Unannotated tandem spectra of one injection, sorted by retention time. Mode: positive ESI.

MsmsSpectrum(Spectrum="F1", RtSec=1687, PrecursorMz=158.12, peakList=[(140.1070, 100), (114.0914, 50), (100.0757, 11), (113.0597, 10), (141.0911, 9), (114.1107, 8), (113.1073, 4), (72.0807, 3)])

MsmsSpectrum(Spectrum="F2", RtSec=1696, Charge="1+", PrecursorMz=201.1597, peakList=[(158.1176, 100), (157.1336, 53), (113.1074, 36), (183.1493, 34), (184.1332, 31), (139.1231, 16), (115.1229, 11), (116.1070, 9), (184.0967, 8), (114.0916, 3)])

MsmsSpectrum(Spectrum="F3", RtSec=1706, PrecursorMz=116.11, peakList=[(98.0964, 100), (72.0807, 35), (70.0651, 22), (71.0160, 4)])

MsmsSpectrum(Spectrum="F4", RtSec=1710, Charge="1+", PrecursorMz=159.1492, peakList=[(142.1227, 100), (116.1070, 90), (115.1230, 89), (141.1387, 35), (98.0965, 26), (72.0807, 23), (141.1104, 19), (140.1070, 16), (114.0913, 9), (115.0948, 7)])

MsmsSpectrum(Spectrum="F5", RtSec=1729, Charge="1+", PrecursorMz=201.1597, peakList=[(158.1176, 100), (157.1336, 48), (113.1073, 37), (184.1332, 34), (183.1492, 33), (139.1230, 13), (115.1230, 10), (116.1071, 6), (184.0970, 4), (114.0913, 4)])

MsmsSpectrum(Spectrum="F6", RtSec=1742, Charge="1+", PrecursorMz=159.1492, peakList=[(115.1230, 100), (142.1227, 99), (116.1070, 84), (141.1387, 30), (98.0964, 23), (72.0807, 22), (141.1104, 21), (140.1070, 13), (114.0914, 10), (115.0949, 7)])

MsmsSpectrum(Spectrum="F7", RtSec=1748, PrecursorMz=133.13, peakList=[(116.1070, 100), (89.0790, 62), (88.0757, 33), (115.0948, 10), (70.9112, 3), (58.0812, 3), (76.0362, 3), (112.0469, 3)])

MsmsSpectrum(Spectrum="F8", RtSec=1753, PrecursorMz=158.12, peakList=[(140.1070, 100), (114.0914, 48), (141.0911, 11), (100.0757, 11), (113.0597, 10), (114.1107, 7), (113.1073, 6), (72.0808, 3), (112.0757, 2)])

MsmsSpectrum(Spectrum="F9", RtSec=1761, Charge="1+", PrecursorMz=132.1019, peakList=[(116.1070, 100), (89.0790, 51), (88.0756, 21), (115.0947, 10), (105.0697, 4), (66.9713, 3), (91.0479, 3), (70.0859, 3), (77.0343, 3), (64.9900, 3)])

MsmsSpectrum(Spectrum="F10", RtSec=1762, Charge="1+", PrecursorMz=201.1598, peakList=[(158.1176, 100), (157.1337, 50), (113.1074, 43), (184.1333, 30), (183.1494, 30), (139.1230, 16), (115.1230, 11), (116.1069, 7), (97.0761, 4), (114.0914, 3)])

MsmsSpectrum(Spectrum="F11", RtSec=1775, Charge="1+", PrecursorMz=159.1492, peakList=[(115.1230, 100), (142.1227, 96), (116.1070, 92), (141.1387, 32), (98.0964, 26), (72.0807, 25), (141.1104, 21), (140.1070, 16), (114.0913, 12), (115.0948, 8)])

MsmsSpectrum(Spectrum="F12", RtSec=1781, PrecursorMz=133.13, peakList=[(116.1070, 100), (89.0790, 69), (88.0756, 39), (115.0947, 9), (106.1364, 4), (111.9009, 4), (58.9938, 3), (51.9365, 3)])

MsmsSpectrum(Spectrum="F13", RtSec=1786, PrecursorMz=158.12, peakList=[(140.1070, 100), (114.0914, 51), (113.0597, 10), (100.0757, 10), (141.0910, 8), (114.1107, 7), (113.1074, 5), (72.0807, 3), (112.0758, 2)])

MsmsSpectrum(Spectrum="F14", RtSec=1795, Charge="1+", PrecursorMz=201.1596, peakList=[(158.1177, 100), (157.1336, 53), (183.1493, 40), (113.1074, 39), (184.1333, 32), (139.1231, 16), (115.1230, 9), (184.0970, 7), (116.1069, 6), (97.0760, 4)])

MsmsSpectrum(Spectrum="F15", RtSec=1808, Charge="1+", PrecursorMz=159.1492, peakList=[(115.1230, 100), (142.1227, 95), (116.1070, 80), (141.1387, 28), (98.0964, 23), (72.0807, 21), (141.1104, 16), (140.1070, 14), (114.0913, 8), (115.0949, 7)])

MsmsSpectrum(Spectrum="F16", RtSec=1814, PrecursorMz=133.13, peakList=[(116.1070, 100), (89.0790, 81), (88.0756, 39), (115.0948, 11), (114.9722, 4), (115.0503, 4), (55.0460, 4), (91.1172, 3), (115.9583, 3), (70.9049, 3)])

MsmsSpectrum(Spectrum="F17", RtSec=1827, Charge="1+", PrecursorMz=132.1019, peakList=[(116.1070, 100), (89.0790, 83), (88.0756, 42), (115.0948, 13), (79.9272, 4), (64.9572, 3), (50.9408, 3)])

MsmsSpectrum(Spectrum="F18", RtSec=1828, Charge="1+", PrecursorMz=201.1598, peakList=[(158.1176, 100), (157.1336, 51), (113.1073, 41), (184.1332, 30), (183.1492, 30), (139.1230, 14), (115.1231, 6), (116.1071, 6), (97.0760, 5), (114.0915, 4)])

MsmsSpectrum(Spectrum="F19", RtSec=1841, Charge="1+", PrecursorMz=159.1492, peakList=[(115.1230, 100), (142.1227, 80), (116.1070, 73), (141.1387, 30), (98.0965, 24), (141.1104, 21), (72.0807, 20), (140.1071, 20), (114.0914, 11), (115.0949, 5)])

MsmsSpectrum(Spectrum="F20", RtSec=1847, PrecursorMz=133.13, peakList=[(116.1070, 100), (89.0790, 82), (88.0756, 35), (115.0946, 10), (115.0500, 4), (114.0163, 3), (86.1131, 3), (72.0804, 3), (111.1096, 3)])

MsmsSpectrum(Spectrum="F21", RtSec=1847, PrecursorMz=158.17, peakList=[(140.1070, 100), (114.0914, 54), (100.0756, 13), (114.1107, 10), (113.0597, 10), (141.0911, 9), (72.0807, 5), (113.1073, 3)])

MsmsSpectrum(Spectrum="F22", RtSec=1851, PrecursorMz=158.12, peakList=[(140.1070, 100), (114.0914, 56), (113.0597, 10), (100.0757, 10), (114.1107, 9), (141.0911, 9), (113.1073, 6), (72.0807, 4), (112.1120, 2)])

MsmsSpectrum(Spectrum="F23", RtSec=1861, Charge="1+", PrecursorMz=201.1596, peakList=[(158.1176, 100), (157.1337, 53), (113.1073, 37), (183.1492, 32), (184.1332, 31), (139.1230, 12), (115.1230, 8), (116.1071, 5), (97.0760, 4), (108.0444, 3)])

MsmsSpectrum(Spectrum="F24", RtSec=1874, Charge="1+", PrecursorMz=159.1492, peakList=[(115.1230, 100), (116.1070, 71), (142.1227, 71), (141.1387, 26), (98.0964, 24), (72.0807, 18), (140.1070, 15), (141.1104, 15), (114.0914, 9), (115.0948, 5)])

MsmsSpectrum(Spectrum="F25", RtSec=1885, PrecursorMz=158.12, peakList=[(140.1070, 100), (114.0914, 55), (100.0757, 11), (113.0598, 11), (141.0911, 10), (114.1107, 9), (113.1074, 7), (72.0807, 4)])

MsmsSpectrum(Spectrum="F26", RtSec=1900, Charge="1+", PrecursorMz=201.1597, peakList=[(158.1177, 100), (157.1337, 55), (113.1073, 39), (183.1493, 34), (184.1333, 30), (139.1231, 15), (116.1069, 7), (115.1230, 5), (97.0761, 4), (114.0914, 3)])

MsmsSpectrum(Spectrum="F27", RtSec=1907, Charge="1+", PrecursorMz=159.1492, peakList=[(115.1230, 100), (142.1227, 90), (116.1070, 80), (141.1387, 27), (98.0965, 23), (141.1104, 22), (140.1070, 19), (72.0807, 18), (114.0914, 11), (115.0949, 7)])

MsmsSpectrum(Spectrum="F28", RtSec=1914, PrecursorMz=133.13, peakList=[(89.0790, 100), (116.1070, 86), (88.0756, 46), (115.0945, 17), (105.0697, 5), (72.0807, 4), (63.0802, 4), (62.8989, 4), (98.0422, 4), (55.9126, 4)])

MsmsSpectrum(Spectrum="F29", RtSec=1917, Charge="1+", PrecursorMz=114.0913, peakList=[(72.0808, 100), (96.0807, 10), (97.0842, 10), (86.0964, 5), (86.0601, 5), (97.0649, 4), (70.0651, 4)])

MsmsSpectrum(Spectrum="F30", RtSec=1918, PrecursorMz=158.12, peakList=[(140.1070, 100), (114.0914, 54), (113.0597, 11), (100.0757, 9), (114.1107, 8), (141.0911, 7), (113.1073, 6), (72.0808, 4)])

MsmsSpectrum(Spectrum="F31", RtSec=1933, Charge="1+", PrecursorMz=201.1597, peakList=[(158.1176, 100), (157.1336, 54), (113.1073, 39), (184.1332, 35), (183.1493, 34), (139.1231, 14), (115.1229, 8), (116.1070, 7), (97.0760, 5), (114.0914, 5)])

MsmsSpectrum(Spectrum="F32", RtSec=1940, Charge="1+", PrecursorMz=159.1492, peakList=[(115.1230, 100), (142.1227, 72), (116.1070, 63), (141.1387, 25), (98.0964, 20), (72.0807, 17), (140.1071, 17), (141.1104, 15), (114.0914, 7), (115.0949, 6)])

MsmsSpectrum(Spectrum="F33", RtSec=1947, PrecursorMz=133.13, peakList=[(116.1070, 100), (89.0790, 66), (88.0756, 33), (115.0945, 11), (89.0727, 9), (115.0206, 4), (110.9270, 4), (78.0501, 3), (82.8761, 3), (115.8525, 3)])

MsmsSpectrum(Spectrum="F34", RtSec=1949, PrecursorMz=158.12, peakList=[(140.1070, 100), (114.0914, 58), (100.0757, 11), (114.1107, 11), (141.0911, 10), (113.0598, 9), (113.1073, 5), (72.0807, 4)])

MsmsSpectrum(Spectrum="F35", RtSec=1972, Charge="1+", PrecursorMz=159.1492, peakList=[(115.1230, 100), (142.1227, 71), (116.1070, 66), (141.1387, 22), (98.0965, 20), (141.1105, 19), (72.0807, 18), (140.1071, 17), (114.0914, 9), (115.0949, 7)])

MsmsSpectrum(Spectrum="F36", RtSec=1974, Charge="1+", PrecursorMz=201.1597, peakList=[(158.1177, 100), (157.1337, 51), (113.1074, 42), (184.1333, 36), (183.1493, 33), (139.1231, 16), (115.1230, 9), (116.1070, 6), (97.0760, 4), (114.0914, 4)])

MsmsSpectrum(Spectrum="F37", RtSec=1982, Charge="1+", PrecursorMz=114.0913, peakList=[(72.0808, 100), (97.0842, 10), (96.0807, 10), (86.0965, 5), (86.0600, 5), (70.0652, 4), (97.0649, 3)])

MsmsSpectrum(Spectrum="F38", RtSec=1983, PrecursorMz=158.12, peakList=[(140.1070, 100), (114.0914, 56), (100.0757, 12), (141.0911, 11), (114.1106, 9), (113.0597, 9), (113.1073, 5), (72.0807, 4), (112.0758, 2)])

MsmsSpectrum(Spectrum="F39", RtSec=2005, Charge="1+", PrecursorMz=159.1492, peakList=[(115.1230, 100), (116.1070, 58), (142.1227, 58), (141.1387, 20), (98.0964, 19), (72.0807, 16), (140.1071, 14), (141.1104, 13), (114.0914, 8), (115.0949, 5)])

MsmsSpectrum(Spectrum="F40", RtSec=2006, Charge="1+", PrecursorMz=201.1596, peakList=[(158.1177, 100), (157.1337, 64), (113.1073, 41), (183.1493, 36), (184.1333, 34), (139.1231, 17), (116.1070, 8), (115.1230, 7), (97.0761, 5), (114.0914, 4)])

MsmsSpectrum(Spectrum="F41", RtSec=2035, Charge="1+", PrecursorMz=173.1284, peakList=[(87.0917, 100), (155.1180, 63), (128.1434, 27), (114.0914, 20), (100.1121, 19), (155.0703, 16), (70.0651, 14), (111.0917, 12), (86.0838, 11), (141.1023, 10)])

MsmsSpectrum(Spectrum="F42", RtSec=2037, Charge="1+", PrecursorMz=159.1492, peakList=[(115.1230, 100), (142.1227, 51), (116.1070, 46), (141.1387, 17), (140.1070, 15), (72.0807, 13), (141.1104, 13), (98.0964, 13), (114.0914, 9), (115.0949, 5)])

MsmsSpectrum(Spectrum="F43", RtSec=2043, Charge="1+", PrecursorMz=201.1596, peakList=[(158.1177, 100), (157.1336, 52), (113.1073, 38), (183.1493, 36), (184.1333, 31), (139.1230, 16), (115.1231, 7), (116.1071, 6), (97.0761, 5), (100.0757, 3)])

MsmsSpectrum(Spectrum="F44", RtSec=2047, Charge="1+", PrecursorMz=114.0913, peakList=[(72.0807, 100), (97.0841, 13), (96.0808, 11), (86.0964, 8), (86.0601, 6), (97.0648, 4), (70.0651, 4)])

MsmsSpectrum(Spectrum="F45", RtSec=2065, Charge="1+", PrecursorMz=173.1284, peakList=[(87.0917, 100), (155.1180, 59), (128.1434, 27), (111.0917, 16), (114.0914, 15), (100.1120, 15), (155.0703, 14), (70.0651, 14), (86.0838, 10), (141.1024, 7)])

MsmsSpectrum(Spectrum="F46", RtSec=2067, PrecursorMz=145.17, peakList=[(100.1121, 100), (127.0867, 15), (128.1435, 11)])

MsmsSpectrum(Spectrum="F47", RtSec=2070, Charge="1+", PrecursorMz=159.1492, peakList=[(115.1230, 100), (142.1227, 51), (116.1070, 48), (141.1104, 17), (141.1387, 16), (140.1071, 15), (98.0964, 14), (72.0808, 12), (114.0913, 9), (115.0949, 4)])

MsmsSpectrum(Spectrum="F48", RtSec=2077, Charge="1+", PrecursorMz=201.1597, peakList=[(158.1177, 100), (157.1337, 53), (113.1073, 38), (183.1493, 34), (184.1333, 31), (139.1230, 16), (115.1230, 6), (97.0761, 5), (116.1070, 5), (114.0914, 3)])

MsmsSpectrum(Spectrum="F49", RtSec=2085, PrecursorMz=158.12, peakList=[(140.1070, 100), (114.0914, 57), (100.0757, 12), (141.0910, 11), (114.1107, 9), (113.0598, 9), (72.0807, 5), (113.1074, 4)])

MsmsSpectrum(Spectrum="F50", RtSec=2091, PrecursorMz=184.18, peakList=[(139.1231, 100), (167.1543, 34), (113.1073, 32), (98.0964, 30), (96.0808, 20), (126.1277, 16), (140.1070, 14), (166.1228, 6), (140.1268, 3), (126.1115, 2)])

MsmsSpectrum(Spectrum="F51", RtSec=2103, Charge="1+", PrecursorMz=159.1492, peakList=[(115.1230, 100), (142.1227, 43), (116.1070, 40), (141.1104, 17), (141.1387, 13), (140.1071, 12), (98.0964, 12), (114.0914, 8), (72.0807, 7), (115.0948, 6)])

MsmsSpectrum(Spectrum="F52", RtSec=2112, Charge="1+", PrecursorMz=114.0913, peakList=[(72.0807, 100), (96.0807, 12), (97.0841, 11), (86.0600, 6), (86.0965, 5), (97.0648, 4), (70.0651, 2)])

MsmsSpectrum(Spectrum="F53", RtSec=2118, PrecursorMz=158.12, peakList=[(140.1070, 100), (114.0914, 56), (114.1107, 15), (113.1073, 11), (113.0598, 10), (100.0757, 8), (141.0911, 6), (72.0807, 2)])

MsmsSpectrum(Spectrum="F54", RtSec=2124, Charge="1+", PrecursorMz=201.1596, peakList=[(158.1177, 100), (157.1337, 59), (113.1074, 37), (183.1493, 33), (184.1333, 30), (139.1231, 16), (97.0760, 6), (116.1070, 6), (115.1230, 5), (100.0757, 3)])

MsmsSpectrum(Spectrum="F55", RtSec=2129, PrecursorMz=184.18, peakList=[(139.1231, 100), (167.1543, 33), (98.0964, 29), (113.1073, 29), (96.0807, 25), (126.1278, 16), (140.1072, 12), (166.1225, 5), (140.1264, 4), (126.1106, 3)])

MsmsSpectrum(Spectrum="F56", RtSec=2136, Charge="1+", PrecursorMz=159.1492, peakList=[(115.1230, 100), (142.1227, 48), (116.1070, 42), (141.1387, 15), (98.0964, 13), (140.1071, 11), (141.1104, 11), (72.0808, 10), (114.0914, 8), (115.0949, 5)])

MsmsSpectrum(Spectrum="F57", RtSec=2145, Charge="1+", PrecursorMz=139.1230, peakList=[(111.0917, 100), (139.1231, 73), (98.0964, 70), (122.0964, 40), (97.0761, 25), (124.0995, 23), (121.0284, 23), (96.0810, 10), (129.9178, 7), (120.0814, 6)])

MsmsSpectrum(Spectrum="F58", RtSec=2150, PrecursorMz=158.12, peakList=[(140.1070, 100), (114.0914, 64), (114.1107, 12), (100.0757, 11), (141.0911, 9), (113.0598, 9), (113.1073, 8), (72.0807, 3)])

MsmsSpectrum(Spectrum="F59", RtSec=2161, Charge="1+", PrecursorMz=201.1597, peakList=[(158.1177, 100), (157.1337, 55), (113.1074, 41), (183.1493, 34), (184.1333, 34), (139.1230, 20), (97.0760, 7), (116.1070, 6), (115.1229, 5), (114.0913, 4)])

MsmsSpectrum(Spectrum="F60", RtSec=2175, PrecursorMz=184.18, peakList=[(139.1230, 100), (113.1073, 41), (167.1543, 36), (98.0964, 23), (96.0807, 20), (126.1276, 16), (140.1071, 10), (166.1227, 4), (126.0914, 4), (114.0914, 4)])

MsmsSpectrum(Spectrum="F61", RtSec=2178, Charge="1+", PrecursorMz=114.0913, peakList=[(72.0807, 100), (96.0808, 11), (97.0841, 11), (86.0600, 7), (86.0963, 5), (97.0647, 3), (70.0650, 3)])

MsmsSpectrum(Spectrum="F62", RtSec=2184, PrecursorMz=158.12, peakList=[(140.1070, 100), (114.0914, 65), (114.1107, 14), (113.0597, 9), (141.0911, 9), (113.1074, 9), (100.0757, 9), (72.0807, 3)])

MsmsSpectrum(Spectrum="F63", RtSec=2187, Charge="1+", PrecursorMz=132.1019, peakList=[(89.0790, 100), (116.1070, 65), (88.0757, 51), (115.0947, 21), (121.1373, 6), (81.0783, 5), (119.9463, 4), (128.0027, 4), (98.8548, 4), (102.9327, 4)])

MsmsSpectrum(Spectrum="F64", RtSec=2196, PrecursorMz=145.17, peakList=[(100.1121, 100), (127.0867, 13), (128.1435, 11)])

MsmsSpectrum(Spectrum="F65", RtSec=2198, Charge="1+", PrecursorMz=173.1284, peakList=[(87.0916, 100), (155.1180, 66), (128.1435, 29), (100.1121, 21), (155.0704, 18), (111.0916, 15), (114.0914, 14), (70.0651, 11), (86.0838, 9), (141.1021, 9)])

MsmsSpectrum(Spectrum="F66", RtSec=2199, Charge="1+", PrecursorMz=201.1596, peakList=[(158.1176, 100), (157.1337, 58), (113.1073, 42), (184.1332, 34), (183.1492, 33), (139.1230, 17), (116.1070, 6), (115.1230, 6), (97.0761, 5), (114.0914, 3)])

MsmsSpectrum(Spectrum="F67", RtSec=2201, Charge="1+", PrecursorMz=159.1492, peakList=[(115.1230, 100), (142.1227, 46), (116.1070, 42), (141.1387, 15), (140.1071, 13), (98.0965, 12), (141.1104, 11), (72.0807, 9), (114.0914, 8), (115.0950, 4)])

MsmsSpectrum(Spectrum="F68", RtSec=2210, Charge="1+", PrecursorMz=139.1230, peakList=[(111.0917, 100), (139.1231, 91), (98.0964, 67), (97.0760, 34), (122.0964, 31), (124.0995, 25), (96.0807, 12), (121.0282, 11), (56.9287, 6), (117.8474, 6)])

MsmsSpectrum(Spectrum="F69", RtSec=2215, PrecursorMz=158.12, peakList=[(140.1070, 100), (114.0914, 57), (114.1107, 13), (113.0598, 9), (141.0911, 9), (113.1074, 8), (100.0757, 7), (72.0807, 2)])

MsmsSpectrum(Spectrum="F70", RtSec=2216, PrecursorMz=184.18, peakList=[(139.1230, 100), (113.1073, 40), (167.1543, 34), (98.0964, 25), (96.0807, 22), (126.1277, 18), (140.1069, 11), (166.1420, 4), (166.1228, 3), (124.0752, 3)])

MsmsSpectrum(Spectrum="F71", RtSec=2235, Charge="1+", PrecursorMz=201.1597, peakList=[(158.1177, 100), (157.1337, 56), (113.1074, 38), (183.1492, 31), (184.1332, 30), (139.1230, 18), (97.0760, 5), (116.1070, 4), (115.1230, 4), (114.0914, 4)])

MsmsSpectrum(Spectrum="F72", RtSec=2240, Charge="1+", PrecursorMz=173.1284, peakList=[(87.0917, 100), (155.1181, 57), (128.1435, 28), (155.0703, 24), (100.1121, 20), (114.0915, 17), (70.0651, 14), (111.0918, 8), (141.1024, 7), (111.0442, 6)])

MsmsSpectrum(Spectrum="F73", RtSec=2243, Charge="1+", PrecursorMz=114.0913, peakList=[(72.0808, 100), (96.0807, 10), (97.0841, 10), (86.0964, 7), (86.0600, 6), (70.0651, 4), (97.0648, 3)])

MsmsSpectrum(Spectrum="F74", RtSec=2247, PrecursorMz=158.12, peakList=[(140.1070, 100), (114.0914, 60), (114.1107, 12), (113.1073, 10), (113.0598, 9), (100.0757, 8), (141.0910, 7), (72.0808, 3)])

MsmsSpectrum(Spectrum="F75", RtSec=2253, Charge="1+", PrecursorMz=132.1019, peakList=[(89.0790, 100), (88.0756, 57), (116.1071, 54), (115.0948, 22), (50.9321, 5), (72.0578, 4), (98.1070, 4), (107.9202, 4), (72.0925, 4), (66.9605, 4)])

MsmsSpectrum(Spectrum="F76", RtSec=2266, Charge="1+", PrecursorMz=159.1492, peakList=[(115.1230, 100), (142.1227, 37), (116.1070, 37), (141.1104, 12), (141.1387, 12), (140.1071, 11), (98.0965, 11), (72.0807, 7), (114.0914, 5), (115.0949, 5)])

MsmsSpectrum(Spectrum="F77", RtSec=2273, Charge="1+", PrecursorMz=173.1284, peakList=[(87.0917, 100), (155.1180, 65), (128.1434, 20), (100.1121, 16), (155.0703, 15), (70.0651, 14), (114.0914, 12), (111.0918, 11), (141.1022, 7), (86.0838, 7)])

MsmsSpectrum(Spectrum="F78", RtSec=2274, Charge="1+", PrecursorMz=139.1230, peakList=[(111.0917, 100), (98.0964, 89), (139.1229, 84), (97.0760, 52), (122.0963, 27), (124.0994, 23), (121.0281, 11), (84.9118, 10), (88.9532, 8), (111.9988, 7)])

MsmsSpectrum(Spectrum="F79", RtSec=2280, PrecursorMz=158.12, peakList=[(140.1071, 100), (114.0914, 58), (114.1107, 13), (113.1074, 12), (113.0598, 9), (100.0757, 9), (141.0910, 8)])

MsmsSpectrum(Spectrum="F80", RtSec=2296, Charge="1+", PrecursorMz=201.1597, peakList=[(158.1177, 100), (157.1337, 71), (113.1073, 41), (183.1493, 41), (184.1333, 37), (139.1230, 25), (184.0967, 7), (116.1070, 7), (97.0760, 7), (115.1230, 6)])

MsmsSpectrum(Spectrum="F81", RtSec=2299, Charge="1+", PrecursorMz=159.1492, peakList=[(115.1230, 100), (142.1227, 41), (116.1070, 37), (141.1387, 13), (140.1071, 13), (141.1104, 10), (98.0964, 10), (72.0807, 10), (114.0914, 6), (115.0950, 5)])

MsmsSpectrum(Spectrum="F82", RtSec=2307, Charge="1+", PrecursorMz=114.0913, peakList=[(72.0808, 100), (97.0842, 12), (96.0808, 11), (86.0964, 6), (86.0602, 4), (70.0651, 4), (97.0648, 3)])

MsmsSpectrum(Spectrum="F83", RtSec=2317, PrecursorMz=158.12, peakList=[(140.1070, 100), (114.0914, 59), (114.1107, 15), (113.1073, 11), (100.0757, 9), (141.0911, 9), (113.0598, 8), (72.0807, 3)])

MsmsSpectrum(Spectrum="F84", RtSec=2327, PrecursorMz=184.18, peakList=[(139.1230, 100), (113.1073, 78), (167.1542, 34), (98.0964, 28), (96.0807, 24), (140.1070, 14), (126.1279, 11), (166.1230, 4), (106.0369, 4), (141.1381, 4)])

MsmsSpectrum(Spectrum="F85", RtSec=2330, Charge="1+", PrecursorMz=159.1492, peakList=[(115.1230, 100), (116.1070, 37), (142.1227, 35), (141.1104, 15), (141.1387, 13), (140.1070, 11), (98.0964, 10), (72.0807, 9), (114.0914, 7), (115.0948, 7)])

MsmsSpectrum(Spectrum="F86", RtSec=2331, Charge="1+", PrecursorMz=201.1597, peakList=[(158.1177, 100), (157.1336, 59), (113.1074, 40), (184.1333, 35), (183.1493, 35), (139.1231, 22), (116.1070, 6), (115.1230, 5), (97.0760, 4), (114.0914, 4)])

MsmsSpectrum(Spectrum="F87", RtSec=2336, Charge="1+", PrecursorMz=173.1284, peakList=[(87.0916, 100), (155.1180, 74), (155.0703, 27), (128.1434, 26), (100.1121, 18), (114.0914, 15), (70.0651, 14), (111.0916, 14), (111.0440, 8), (141.1023, 7)])

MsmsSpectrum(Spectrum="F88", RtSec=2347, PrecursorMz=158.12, peakList=[(140.1071, 100), (114.0914, 61), (114.1107, 14), (113.1074, 11), (100.0757, 10), (141.0910, 10), (113.0597, 8), (72.0808, 3), (112.0756, 2)])

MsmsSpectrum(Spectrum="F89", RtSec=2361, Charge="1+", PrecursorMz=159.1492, peakList=[(115.1230, 100), (116.1070, 31), (142.1227, 31), (141.1104, 11), (141.1387, 10), (140.1071, 10), (98.0965, 10), (72.0807, 7), (114.0914, 5), (115.0949, 5)])

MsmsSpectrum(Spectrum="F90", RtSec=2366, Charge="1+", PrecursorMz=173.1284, peakList=[(87.0917, 100), (155.1180, 57), (70.0651, 16), (128.1434, 16), (114.0913, 14), (155.0704, 13), (111.0917, 13), (100.1121, 11), (86.0838, 7), (141.1022, 7)])

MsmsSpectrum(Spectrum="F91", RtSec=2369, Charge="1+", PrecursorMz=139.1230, peakList=[(111.0916, 100), (139.1231, 92), (98.0965, 84), (97.0761, 43), (122.0965, 39), (121.0284, 38), (124.0997, 25), (96.0809, 12), (58.0645, 8), (119.9616, 7)])

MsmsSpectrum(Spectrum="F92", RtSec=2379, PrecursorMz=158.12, peakList=[(140.1071, 100), (114.0914, 71), (114.1107, 16), (113.1074, 12), (113.0598, 9), (141.0910, 9), (100.0757, 9), (72.0808, 3)])

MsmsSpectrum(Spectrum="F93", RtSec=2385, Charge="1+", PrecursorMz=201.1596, peakList=[(158.1177, 100), (157.1337, 60), (113.1074, 39), (183.1493, 34), (184.1332, 33), (139.1231, 21), (116.1070, 5), (97.0761, 5), (115.1230, 4), (114.0912, 3)])

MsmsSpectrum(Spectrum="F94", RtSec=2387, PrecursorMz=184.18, peakList=[(139.1230, 100), (113.1073, 58), (167.1543, 33), (98.0964, 25), (96.0807, 20), (126.1277, 18), (140.1069, 13), (166.1228, 3), (126.1105, 3), (166.1416, 3)])

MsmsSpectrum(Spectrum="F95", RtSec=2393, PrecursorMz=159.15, peakList=[(115.1230, 100), (142.1227, 40), (116.1070, 36), (141.1386, 13), (141.1105, 12), (140.1071, 9), (98.0965, 8), (72.0808, 6), (115.0948, 6), (114.0914, 6)])

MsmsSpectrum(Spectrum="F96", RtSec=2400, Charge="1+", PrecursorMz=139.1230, peakList=[(139.1231, 100), (111.0916, 76), (98.0965, 61), (97.0761, 34), (122.0963, 27), (121.0284, 26), (124.0994, 21), (96.0805, 11), (98.0711, 9), (122.1187, 7)])

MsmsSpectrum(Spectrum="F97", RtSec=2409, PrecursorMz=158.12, peakList=[(140.1071, 100), (114.0914, 74), (114.1107, 19), (113.1073, 13), (100.0757, 13), (141.0911, 12), (113.0597, 9), (72.0807, 4)])

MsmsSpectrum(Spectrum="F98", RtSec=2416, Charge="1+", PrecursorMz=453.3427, peakList=[(435.3332, 100), (436.3365, 47), (209.1649, 37), (336.2281, 24), (226.1914, 11), (210.1489, 8), (453.3437, 7), (337.2314, 6), (417.3225, 5), (210.1682, 5)])

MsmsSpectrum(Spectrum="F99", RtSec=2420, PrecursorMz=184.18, peakList=[(139.1231, 100), (167.1542, 38), (113.1074, 36), (98.0965, 29), (96.0808, 23), (140.1070, 14), (126.1278, 14), (166.1228, 5), (126.1109, 5), (125.1072, 3)])

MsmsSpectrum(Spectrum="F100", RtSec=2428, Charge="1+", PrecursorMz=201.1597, peakList=[(158.1177, 100), (157.1336, 70), (183.1492, 39), (113.1074, 38), (184.1332, 29), (139.1231, 23), (115.1230, 5), (97.0760, 4), (116.1071, 4), (114.0913, 3)])

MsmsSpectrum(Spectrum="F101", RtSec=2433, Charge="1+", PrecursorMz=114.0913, peakList=[(72.0808, 100), (96.0808, 12), (97.0841, 12), (86.0600, 6), (86.0964, 5), (70.0651, 5), (97.0648, 4)])

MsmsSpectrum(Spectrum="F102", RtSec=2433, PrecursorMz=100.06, peakList=[(72.0682, 100), (58.0651, 12), (82.9329, 4), (74.8902, 3), (63.9677, 3), (54.0574, 3)])

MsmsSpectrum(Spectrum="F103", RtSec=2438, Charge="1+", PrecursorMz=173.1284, peakList=[(87.0917, 100), (155.1180, 62), (155.0704, 19), (70.0651, 16), (111.0917, 13), (128.1434, 13), (114.0913, 11), (100.1121, 10), (86.0838, 6), (141.1024, 6)])

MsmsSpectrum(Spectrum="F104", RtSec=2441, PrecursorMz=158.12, peakList=[(140.1070, 100), (114.0914, 60), (114.1106, 13), (100.0757, 10), (141.0911, 9), (113.0597, 9), (113.1073, 9), (72.0807, 4)])

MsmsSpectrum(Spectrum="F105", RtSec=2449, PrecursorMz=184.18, peakList=[(113.1074, 100), (139.1231, 96), (167.1544, 32), (98.0964, 23), (96.0807, 18), (126.1279, 16), (140.1072, 13), (166.1227, 6), (114.0912, 4), (140.1266, 4)])

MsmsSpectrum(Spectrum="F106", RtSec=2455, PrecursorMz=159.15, peakList=[(115.1230, 100), (142.1227, 27), (116.1070, 22), (141.1386, 9), (141.1104, 7), (98.0964, 6), (140.1071, 6), (72.0808, 5), (114.0914, 4), (115.0948, 3)])

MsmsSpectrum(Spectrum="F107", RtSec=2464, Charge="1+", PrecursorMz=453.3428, peakList=[(435.3339, 100), (453.3444, 48), (336.2289, 15), (209.1653, 13), (226.1919, 7), (210.1494, 4), (417.3236, 4), (436.3377, 2)])

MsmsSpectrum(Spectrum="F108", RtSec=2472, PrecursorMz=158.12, peakList=[(140.1071, 100), (114.0914, 75), (114.1107, 21), (113.1073, 14), (100.0757, 12), (141.0911, 10), (113.0597, 8), (72.0807, 3), (112.0758, 2)])

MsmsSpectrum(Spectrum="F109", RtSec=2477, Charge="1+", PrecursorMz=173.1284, peakList=[(87.0917, 100), (155.1180, 68), (155.0704, 22), (128.1435, 16), (70.0651, 16), (114.0913, 15), (111.0917, 14), (100.1121, 11), (141.1023, 7), (156.1021, 5)])

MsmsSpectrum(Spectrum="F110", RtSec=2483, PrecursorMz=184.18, peakList=[(139.1230, 100), (113.1073, 80), (167.1543, 36), (98.0964, 28), (96.0807, 21), (126.1277, 19), (140.1071, 14), (141.1385, 4), (140.1261, 4), (166.1229, 3)])

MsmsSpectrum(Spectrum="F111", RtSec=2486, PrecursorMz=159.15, peakList=[(115.1230, 100), (142.1227, 39), (116.1070, 39), (141.1104, 12), (141.1387, 12), (140.1070, 11), (98.0964, 10), (72.0807, 9), (114.0914, 8), (115.0949, 6)])

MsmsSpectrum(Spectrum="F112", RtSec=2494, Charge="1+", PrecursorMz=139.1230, peakList=[(111.0917, 100), (139.1231, 82), (98.0965, 69), (97.0760, 42), (122.0964, 41), (124.0995, 27), (121.0284, 12), (96.0806, 11), (112.0504, 9), (58.0643, 6)])

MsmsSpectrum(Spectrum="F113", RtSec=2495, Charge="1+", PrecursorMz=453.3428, peakList=[(435.3337, 100), (453.3441, 49), (336.2286, 15), (209.1652, 13), (226.1918, 7), (210.1492, 4), (417.3234, 4), (436.3375, 3), (343.3073, 2)])

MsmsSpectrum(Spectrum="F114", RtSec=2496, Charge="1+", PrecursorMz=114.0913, peakList=[(72.0807, 100), (96.0808, 13), (97.0841, 11), (86.0964, 7), (86.0600, 6), (70.0650, 4), (97.0649, 3)])

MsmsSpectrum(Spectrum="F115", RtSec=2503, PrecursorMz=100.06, peakList=[(72.0682, 100), (58.0652, 17), (79.8870, 5), (55.0164, 4), (96.1165, 4), (96.9868, 4), (73.9891, 4)])

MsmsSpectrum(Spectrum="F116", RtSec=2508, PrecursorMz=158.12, peakList=[(140.1070, 100), (114.0913, 73), (114.1106, 19), (113.1073, 17), (100.0756, 14), (141.0910, 13), (113.0597, 9), (72.0807, 4)])

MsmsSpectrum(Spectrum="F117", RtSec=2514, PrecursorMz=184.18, peakList=[(139.1230, 100), (113.1073, 96), (167.1543, 38), (96.0807, 24), (98.0965, 22), (126.1278, 16), (140.1070, 11), (106.0367, 5), (166.1227, 5), (141.1386, 5)])

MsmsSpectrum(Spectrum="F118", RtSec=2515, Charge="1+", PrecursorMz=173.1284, peakList=[(87.0916, 100), (155.1180, 59), (155.0703, 17), (70.0651, 16), (128.1434, 14), (111.0916, 12), (100.1121, 9), (114.0914, 8), (141.1025, 6), (129.1025, 5)])

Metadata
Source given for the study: environmental samples
Mass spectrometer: LTQ Orbitrap Velos Pro
Study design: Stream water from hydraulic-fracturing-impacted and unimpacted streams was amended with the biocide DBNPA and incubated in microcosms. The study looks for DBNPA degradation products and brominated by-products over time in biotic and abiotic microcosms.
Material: stream water
Setting: West Elk stream
Time: day 21
Health: hydraulic fracturing unimpacted
Microcosm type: abiotic
Treatment: DBNPA biocide
Data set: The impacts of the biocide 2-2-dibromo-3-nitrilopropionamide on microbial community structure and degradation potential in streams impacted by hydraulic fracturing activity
